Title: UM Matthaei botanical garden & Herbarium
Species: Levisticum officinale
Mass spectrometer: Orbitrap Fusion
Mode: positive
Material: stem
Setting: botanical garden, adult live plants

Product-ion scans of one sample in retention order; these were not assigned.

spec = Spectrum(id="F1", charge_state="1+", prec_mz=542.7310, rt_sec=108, MZ=[122.925, 206.886, 290.847], intensity=[65, 100, 24])

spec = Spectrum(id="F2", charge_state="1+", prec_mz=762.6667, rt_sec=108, MZ=[82.901, 99.928, 122.925, 190.912, 206.886, 258.900, 274.873, 290.847, 340.849, 342.860, 358.834, 374.805, 426.821, 442.796, 447.054, 746.067, 746.174, 746.790], intensity=[3, 2, 62, 23, 100, 3, 86, 84, 2, 3, 11, 2, 7, 4, 2, 3, 2, 2])

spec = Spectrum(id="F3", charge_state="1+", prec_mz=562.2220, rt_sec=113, MZ=[148.048, 264.095, 321.115, 321.154], intensity=[45, 100, 92, 3])

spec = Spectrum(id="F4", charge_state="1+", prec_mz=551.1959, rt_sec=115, MZ=[136.062, 152.057, 268.104, 284.099], intensity=[15, 100, 21, 5])

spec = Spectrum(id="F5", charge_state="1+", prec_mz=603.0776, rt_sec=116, MZ=[60.015, 104.980, 137.023, 306.080, 307.189, 312.775, 320.096, 547.084, 575.076, 584.862, 603.076], intensity=[3, 3, 4, 4, 4, 3, 9, 16, 5, 4, 100])

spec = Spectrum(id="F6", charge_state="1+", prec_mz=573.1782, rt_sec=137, MZ=[152.057, 174.039, 290.086, 306.081, 329.029, 395.050, 535.987], intensity=[3, 100, 80, 69, 2, 3, 2])

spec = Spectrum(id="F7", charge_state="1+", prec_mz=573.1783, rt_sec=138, MZ=[82.907, 91.032, 135.884, 174.039, 275.882, 290.085, 306.081, 306.113, 408.448, 423.366], intensity=[3, 3, 4, 100, 3, 67, 61, 6, 4, 4])

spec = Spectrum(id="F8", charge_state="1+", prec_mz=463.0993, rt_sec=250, MZ=[55.909, 71.969, 258.912, 287.055, 301.067, 335.322, 335.358, 463.100], intensity=[3, 4, 4, 12, 39, 7, 12, 100])

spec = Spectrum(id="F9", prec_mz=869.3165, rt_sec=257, MZ=[245.081, 246.084, 263.091, 264.094, 265.097, 266.099, 354.086, 355.090, 363.091, 364.093, 444.118, 463.090, 464.095, 481.102, 482.105, 483.107, 625.142, 626.146, 725.174, 726.178, 727.180], intensity=[7, 2, 100, 59, 28, 8, 5, 2, 16, 6, 2, 7, 3, 21, 11, 3, 5, 4, 5, 6, 2])

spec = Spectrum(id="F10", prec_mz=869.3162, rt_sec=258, MZ=[245.081, 246.084, 263.091, 264.094, 265.097, 266.099, 354.086, 355.089, 363.091, 364.093, 444.117, 463.090, 464.094, 481.101, 482.105, 483.105, 625.144, 626.147, 725.174, 726.177, 727.178], intensity=[7, 3, 100, 53, 23, 7, 6, 2, 21, 9, 3, 6, 3, 25, 12, 3, 6, 4, 6, 6, 3])

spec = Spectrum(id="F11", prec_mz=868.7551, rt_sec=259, MZ=[245.081, 263.091, 264.095, 265.097, 354.086, 363.091, 444.114, 463.092, 481.102, 482.104, 625.144, 725.173, 726.176], intensity=[6, 100, 48, 22, 4, 20, 3, 4, 17, 4, 6, 6, 3])

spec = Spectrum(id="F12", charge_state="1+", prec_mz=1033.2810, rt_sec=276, MZ=[85.029, 245.081, 259.059, 273.039, 301.034, 503.062, 545.108, 563.118], intensity=[4, 57, 3, 12, 52, 4, 100, 92])
